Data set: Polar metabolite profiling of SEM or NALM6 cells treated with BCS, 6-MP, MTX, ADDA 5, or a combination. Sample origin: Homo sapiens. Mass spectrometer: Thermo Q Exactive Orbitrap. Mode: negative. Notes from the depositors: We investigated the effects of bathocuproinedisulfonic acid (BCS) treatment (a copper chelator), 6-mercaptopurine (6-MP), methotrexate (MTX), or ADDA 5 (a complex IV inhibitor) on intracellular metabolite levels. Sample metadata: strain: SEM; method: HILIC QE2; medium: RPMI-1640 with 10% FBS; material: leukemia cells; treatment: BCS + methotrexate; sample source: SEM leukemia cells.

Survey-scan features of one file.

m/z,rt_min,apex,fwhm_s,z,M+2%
201.089,6.62,1.5e5,6,-,-
351.012,6.65,2.3e6,75,-,-
196.041,6.65,2.2e5,22,-,-
219.016,6.65,2.1e5,39,-,-
123.996,6.65,1.5e5,6,-,-
246.018,6.67,6.4e5,54,-,-
157.125,6.67,4.3e5,39,-,-
395.169,6.67,3.9e5,15,-,-
199.992,6.67,2.6e5,15,-,-
274.998,6.67,2.5e5,34,-,-
216.031,6.67,2.3e5,28,-,-
275.001,6.67,1.9e5,15,-,-
563.007,6.67,1.6e5,18,-,-
277.009,6.69,1.7e6,54,-,-
556.025,6.70,5.9e5,48,-,-
84.333,6.70,4.4e5,23,-,-
156.014,6.70,2.0e5,42,-,-
144.003,6.70,2.0e5,10,-,-
167.989,6.70,1.6e5,7,-,-
390.049,6.72,2.6e5,25,-,-
218.024,6.72,4.1e5,47,-,-
427.055,6.72,3.6e5,3,-,-
395.015,6.72,3.3e5,11,-,-
599.021,6.72,3.0e5,6,-,-
394.909,6.72,2.2e5,6,-,-
141.021,6.72,2.0e5,4,-,-
762.971,6.72,1.9e5,16,-,-
375.038,6.72,1.8e5,6,-,-
161.037,6.72,1.8e5,6,-,-
197.997,6.72,1.8e5,22,-,-
258.090,6.72,1.7e5,9,-,-
258.977,6.72,1.5e5,7,-,-
108.005,6.74,4.4e5,16,-,-
220.008,6.74,2.2e5,4,-,-
227.202,6.74,1.7e5,4,-,-
156.002,6.74,1.5e5,9,-,-
394.764,6.77,3.8e5,8,-,-
553.004,6.77,3.5e5,27,-,-
247.011,6.77,3.1e5,38,-,-
242.177,6.77,2.5e5,29,-,-
509.014,6.77,2.0e5,6,-,-
245.972,6.77,1.9e5,8,-,-
729.997,6.77,1.8e5,22,-,-
306.971,6.77,1.6e5,6,-,-
100.012,6.77,1.6e5,6,-,-
156.997,6.77,1.6e5,9,-,-
277.018,6.79,4.3e5,48,-,-
332.063,6.79,4.1e5,8,-,-
364.052,6.79,3.2e5,4,-,-
346.042,6.79,1.9e5,9,-,-
185.988,6.79,1.7e5,44,-,-
295.885,6.79,1.6e5,35,-,-
395.046,6.79,1.6e5,4,-,-
228.052,6.79,1.6e5,10,-,-
363.017,6.79,1.5e5,20,-,-
201.041,6.82,1.6e5,7,-,-
744.989,6.82,1.5e5,15,-,-
780.952,6.84,6.0e5,37,-,-
384.975,6.84,3.6e5,22,-,-
203.018,6.84,2.7e5,15,-,-
171.140,6.84,1.9e5,31,-,-
218.029,6.84,1.9e5,29,-,-
122.992,6.87,4.4e5,12,-,-
781.954,6.89,2.0e5,31,1,-
798.943,6.89,1.6e5,10,-,-
143.109,6.92,3.3e5,127,-,-
394.763,6.92,1.9e5,10,-,-
834.904,6.92,1.9e5,22,-,-
748.980,6.92,1.7e5,16,-,-
802.933,6.92,1.7e5,19,-,-
275.001,6.92,1.5e5,10,-,-
276.073,6.96,3.5e5,19,-,-
129.094,6.99,1.6e5,28,-,-
189.005,6.99,1.5e5,22,-,-
450.026,7.01,1.5e5,21,-,-
111.010,7.09,2.3e6,7,-,-
201.026,7.09,3.7e5,22,-,-
366.040,7.09,1.8e5,18,-,-
355.052,7.14,2.2e6,6,1,3
116.073,7.14,1.3e6,18,-,-
122.087,7.14,1.1e6,18,-,-
337.042,7.14,8.1e5,8,1,-
307.048,7.14,1.6e5,10,-,-
382.966,7.16,1.7e6,26,1,9
365.036,7.16,1.1e6,17,-,-
335.043,7.16,2.5e5,12,1,-
635.060,7.16,1.6e5,6,1,-
254.016,7.16,2.2e5,12,-,-
381.049,7.16,2.0e5,6,-,-
637.076,7.16,1.8e5,6,-,-
323.062,7.18,1.8e6,16,1,-
362.042,7.18,3.1e5,14,-,-
285.073,7.18,2.3e5,13,-,-
363.038,7.18,1.2e6,13,1,-
378.988,7.18,6.4e5,10,1,-
213.089,7.18,5.7e5,12,-,-
171.079,7.18,5.2e5,15,-,-
269.078,7.18,4.2e5,12,1,-
348.030,7.18,2.5e5,9,-,-
284.089,7.18,1.6e5,11,-,-
141.068,7.18,1.6e5,9,-,-
670.030,7.18,1.6e5,9,-,-
465.070,7.20,5.5e5,10,-,-
689.027,7.20,2.0e5,10,1,-
133.042,7.21,6.1e5,15,-,-
311.052,7.21,3.5e5,10,-,-
122.008,7.21,2.2e5,12,-,-
291.053,7.21,2.1e5,9,-,-
571.016,7.21,2.0e5,10,-,-
237.062,7.21,2.0e5,9,-,-
377.072,7.21,1.8e5,12,-,-
137.073,7.21,1.7e5,12,-,-
364.803,7.21,1.7e5,9,-,-
195.078,7.21,1.5e5,6,-,-
247.027,7.23,7.2e5,8,-,-
505.002,7.23,3.6e5,10,-,-
270.073,7.23,1.9e5,12,-,-
452.041,7.23,1.8e6,10,1,-
247.046,7.23,1.4e6,10,1,-
146.047,7.23,1.3e6,12,-,-
313.104,7.23,1.2e6,13,-,-
291.008,7.23,1.0e6,11,-,-
169.063,7.23,8.3e5,13,-,-
137.037,7.23,7.0e5,16,-,-
116.037,7.23,4.3e5,15,-,-
215.068,7.23,3.9e5,13,-,-
133.016,7.23,3.7e5,13,-,-
359.110,7.23,3.5e5,12,-,-
263.041,7.23,3.5e5,13,-,-
380.056,7.23,3.4e5,10,-,-
136.042,7.23,3.3e5,26,-,-
158.015,7.23,2.8e5,7,-,-
102.028,7.23,2.6e5,13,-,-
216.052,7.23,2.4e5,13,-,-
523.132,7.23,2.4e5,12,-,-
357.094,7.23,2.4e5,13,-,-
193.063,7.23,2.2e5,16,-,-
300.073,7.23,2.0e5,12,-,-
124.061,7.23,2.0e5,9,-,-
275.088,7.23,2.0e5,12,-,-
246.031,7.23,2.0e5,6,-,-
111.058,7.23,1.9e5,17,-,-
164.060,7.23,1.9e5,9,-,-
463.085,7.23,1.8e5,10,-,-
571.061,7.23,1.7e5,10,-,-
351.959,7.23,1.7e5,10,-,-
136.061,7.23,1.7e5,10,-,-
519.083,7.23,1.7e5,12,-,-
155.036,7.23,1.7e5,7,-,-
287.089,7.23,1.6e5,19,-,-
386.073,7.23,1.6e5,10,-,-
538.077,7.23,1.5e5,10,-,-
326.063,7.23,1.5e5,9,-,-
439.046,7.25,1.0e6,9,-,-
356.110,7.25,2.8e5,12,-,-
341.099,7.25,2.3e5,14,-,-
275.060,7.25,1.9e5,12,-,-
437.030,7.25,1.7e5,10,-,-
383.074,7.25,1.6e5,13,-,-
151.053,7.26,2.1e6,13,1,-
165.998,7.26,1.9e6,12,1,-
273.073,7.26,1.6e6,13,1,-
159.012,7.26,1.4e6,9,-,-
109.042,7.26,1.1e6,15,-,-
256.047,7.26,1.1e6,12,1,-
150.069,7.26,1.0e6,13,-,-
207.052,7.26,1.0e6,12,-,-
155.048,7.26,8.8e5,13,-,-
377.054,7.26,8.0e5,8,1,-
200.021,7.26,7.2e5,12,-,-
203.021,7.26,6.1e5,12,-,-
189.041,7.26,6.0e5,15,-,-
258.062,7.26,6.0e5,13,-,-
202.073,7.26,5.5e5,15,-,-
187.026,7.26,5.4e5,12,-,-
303.084,7.26,5.3e5,15,-,-
595.097,7.26,5.0e5,9,1,-
149.037,7.26,4.6e5,13,-,-
139.053,7.26,4.6e5,15,-,-
289.057,7.26,4.4e5,11,-,-
235.046,7.26,4.3e5,11,-,-
199.073,7.26,4.1e5,15,-,-
284.041,7.26,4.0e5,13,-,-
465.100,7.26,3.8e5,11,-,-
244.047,7.26,3.6e5,23,-,-
203.038,7.26,3.6e5,9,-,-
163.053,7.26,3.3e5,15,-,-
127.042,7.26,3.3e5,50,-,-
322.997,7.26,3.3e5,10,-,-
223.073,7.26,3.1e5,11,-,-
457.057,7.26,2.9e5,10,-,-
587.111,7.26,2.7e5,9,-,-
134.051,7.26,2.7e5,10,-,-
511.075,7.26,2.7e5,13,-,-
244.008,7.26,2.7e5,6,-,-
112.042,7.26,2.5e5,15,-,-
300.036,7.26,2.4e5,15,-,-
557.019,7.26,2.3e5,8,-,-
181.027,7.26,2.2e5,28,-,-
74.025,7.26,2.1e5,7,-,-
125.037,7.26,2.1e5,10,-,-
319.048,7.26,2.0e5,12,-,-
447.090,7.26,2.0e5,20,-,-
150.045,7.26,1.9e5,6,-,-
295.094,7.26,1.7e5,12,-,-
568.117,7.26,1.6e5,10,-,-
240.052,7.26,1.5e5,9,-,-
413.084,7.28,7.0e5,13,1,-
333.047,7.28,6.4e5,11,-,-
301.068,7.28,4.4e5,12,-,-
436.046,7.28,4.1e5,12,1,-
381.970,7.28,3.4e5,9,-,-
286.057,7.28,3.1e5,11,-,-
376.058,7.28,2.2e5,8,-,-
353.073,7.28,2.2e5,10,-,-
288.975,7.28,1.8e5,10,-,-
313.068,7.28,1.7e5,14,-,-
397.089,7.28,1.5e5,7,-,-
123.058,7.28,2.3e6,12,-,-
142.016,7.28,2.0e6,10,-,-
135.058,7.28,1.9e6,12,-,-
385.089,7.28,1.8e6,12,1,-
274.057,7.28,1.7e6,12,-,-
255.063,7.28,1.6e6,16,1,-
177.042,7.28,1.5e6,15,-,-
241.021,7.28,1.3e6,9,-,-
125.026,7.28,1.2e6,42,-,-
183.078,7.28,1.1e6,16,-,-
83.014,7.28,1.0e6,15,-,-
217.036,7.28,1.0e6,12,-,-
140.000,7.28,9.2e5,10,-,-
199.026,7.28,9.1e5,12,-,-
150.003,7.28,8.9e5,12,-,-
121.042,7.28,8.7e5,13,-,-
120.071,7.28,8.3e5,17,-,-
287.041,7.28,8.0e5,14,-,-
152.084,7.28,7.6e5,12,-,-
127.005,7.28,6.5e5,15,-,-
124.005,7.28,6.0e5,10,-,-
229.083,7.28,5.8e5,10,-,-
197.031,7.28,5.8e5,10,-,-
192.052,7.28,4.9e5,10,-,-
271.057,7.28,4.8e5,13,-,-
245.031,7.28,4.7e5,11,-,-
201.982,7.28,4.7e5,13,-,-
213.041,7.28,4.5e5,15,-,-
225.052,7.28,4.5e5,7,-,-
73.029,7.28,4.4e5,17,-,-
126.021,7.28,4.1e5,16,-,-
227.068,7.28,3.6e5,10,-,-
143.036,7.28,3.5e5,51,-,-
154.052,7.28,3.3e5,13,-,-
513.046,7.28,3.2e5,10,1,-
257.031,7.28,3.0e5,10,-,-
311.089,7.28,3.0e5,11,-,-
203.057,7.28,2.8e5,12,-,-
254.079,7.28,2.8e5,10,-,-
413.067,7.28,2.7e5,13,1,-
197.058,7.28,2.6e5,13,-,-
375.105,7.28,2.5e5,8,-,-
292.011,7.28,2.5e5,10,-,-
242.068,7.28,2.4e5,10,-,-
202.037,7.28,2.4e5,12,-,-
211.073,7.28,2.3e5,23,-,-
314.108,7.28,2.2e5,13,-,-
280.069,7.28,2.1e5,9,-,-
224.068,7.28,2.1e5,9,-,-
440.049,7.28,2.0e5,9,-,-
168.985,7.28,2.0e5,9,-,-
350.994,7.28,2.0e5,10,-,-
184.026,7.28,2.0e5,16,-,-
359.063,7.28,1.8e5,10,-,-
510.080,7.28,1.7e5,10,-,-
332.063,7.28,1.7e5,9,-,-
331.079,7.28,1.5e5,20,-,-
264.073,7.28,1.5e5,12,-,-
270.062,7.28,1.5e5,13,-,-
342.095,7.30,1.2e6,12,1,-
283.094,7.30,5.4e5,12,-,-
329.099,7.30,2.1e5,13,-,-
518.963,7.31,2.3e6,10,1,11
275.022,7.31,1.2e6,6,1,-
159.031,7.31,8.7e5,56,-,-
292.068,7.31,8.3e5,56,-,-
140.037,7.31,6.3e5,25,-,-
291.036,7.31,5.8e5,14,-,-
174.042,7.31,5.5e5,15,-,-
161.047,7.31,4.5e5,15,-,-
429.079,7.31,4.2e5,10,-,-
425.084,7.31,4.0e5,10,-,-
88.988,7.31,3.9e5,31,-,-
115.041,7.31,3.5e5,17,-,-
319.067,7.31,3.5e5,12,-,-
525.082,7.31,3.4e5,9,-,-
182.047,7.31,3.3e5,67,-,-
188.021,7.31,3.2e5,10,-,-
169.015,7.31,3.1e5,13,-,-
193.036,7.31,3.1e5,13,-,-
184.062,7.31,3.0e5,19,-,-
72.993,7.31,3.0e5,29,-,-
200.057,7.31,2.7e5,38,-,-
118.052,7.31,2.6e5,12,-,-
195.042,7.31,2.4e5,15,-,-
463.054,7.31,2.4e5,7,-,-
466.085,7.31,2.4e5,10,-,-
229.036,7.31,2.2e5,18,-,-
131.036,7.31,2.1e5,12,-,-
179.047,7.31,2.1e5,22,-,-
167.047,7.31,2.1e5,15,-,-
447.059,7.31,2.0e5,12,-,-
393.049,7.31,1.8e5,9,-,-
299.089,7.31,1.8e5,7,-,-
360.026,7.31,1.8e5,9,-,-
415.100,7.31,1.7e5,9,-,-
260.078,7.31,1.6e5,11,-,-
259.094,7.31,1.5e5,7,-,-
475.055,7.31,1.5e5,13,-,-
105.047,7.31,1.5e5,6,-,-
302.052,7.33,8.9e5,67,-,-
492.068,7.33,8.1e5,10,-,-
307.067,7.33,6.8e5,11,-,-
361.023,7.33,6.2e5,7,1,-
593.960,7.33,6.1e5,10,1,12
307.970,7.33,1.9e5,9,-,-
152.997,7.33,1.6e6,10,-,-
161.010,7.33,1.6e6,10,-,-
485.079,7.33,1.3e6,13,1,8
71.014,7.33,1.2e6,12,-,-
201.089,7.33,9.3e5,22,-,-
275.980,7.33,8.3e5,9,-,-
248.078,7.33,8.0e5,63,-,-
171.042,7.33,6.1e5,13,-,-
273.062,7.33,5.5e5,16,-,-
121.031,7.33,5.2e5,118,-,-
187.099,7.33,4.1e5,13,-,-
631.110,7.33,2.7e5,8,-,-
147.058,7.33,2.6e5,15,-,-
373.022,7.33,2.5e5,13,-,-
334.990,7.33,2.1e5,12,-,-
199.171,7.33,2.0e5,57,-,-
296.476,7.33,2.0e5,4,-,-
154.982,7.33,1.8e5,22,-,-
387.105,7.33,1.8e5,12,-,-
276.044,7.33,1.6e5,4,-,-
349.038,7.33,1.5e5,8,-,-
504.081,7.33,1.5e5,9,-,-
381.040,7.35,3.6e5,13,-,-
291.974,7.35,3.1e5,15,-,-
317.052,7.35,2.9e5,14,-,-
315.017,7.35,2.5e5,9,-,-
141.068,7.35,2.3e5,13,-,-
113.997,7.35,2.3e5,9,-,-
243.024,7.35,2.1e5,6,-,-
318.047,7.35,2.1e5,18,-,-
104.036,7.35,2.0e5,9,-,-
266.060,7.35,1.5e5,13,-,-
298.003,7.38,1.2e6,13,1,-
322.003,7.38,1.2e6,13,1,4
181.063,7.38,7.6e5,16,-,-
201.053,7.38,5.5e5,19,-,-
245.078,7.38,3.7e5,20,-,-
166.055,7.38,3.7e5,64,-,-
192.031,7.38,2.4e5,45,-,-
272.041,7.38,1.6e5,22,-,-
176.029,7.38,1.5e5,6,-,-
303.036,7.40,7.4e5,19,-,-
275.997,7.40,1.7e6,16,1,-
278.013,7.40,1.6e6,12,1,7
265.057,7.40,1.3e6,19,-,-
406.993,7.40,2.6e5,10,1,-
425.003,7.40,1.5e5,13,-,-
156.014,7.40,1.5e5,10,-,-
514.030,7.40,1.5e5,12,-,-
228.997,7.43,1.8e6,12,1,-
152.037,7.43,7.8e5,41,-,-
245.039,7.43,7.8e5,12,1,-
283.264,7.43,7.6e5,152,-,-
151.062,7.43,5.8e5,16,-,-
126.906,7.43,5.2e5,12,-,-
405.029,7.43,4.2e5,9,-,-
319.987,7.43,3.8e5,11,-,-
245.999,7.43,1.7e5,12,-,-
263.066,7.45,4.4e5,29,-,-
157.125,7.45,4.2e5,86,-,-
389.073,7.45,3.7e5,17,-,-
219.051,7.45,2.9e5,29,-,-
144.032,7.45,2.8e5,44,-,-
183.001,7.45,2.3e5,31,-,-
397.042,7.47,1.4e6,12,1,-
461.075,7.48,1.7e6,22,1,4
784.154,7.48,2.6e5,18,-,-
460.078,7.50,3.5e5,19,-,-
487.096,7.50,1.9e5,19,-,-
123.016,7.50,8.0e5,53,-,-
182.095,7.50,4.2e5,16,-,-
115.078,7.50,2.3e5,110,-,-
287.058,7.50,1.9e5,30,-,-
332.063,7.52,4.4e5,3,-,-
260.993,7.52,2.3e6,3,1,-
586.993,7.52,1.9e6,3,1,13
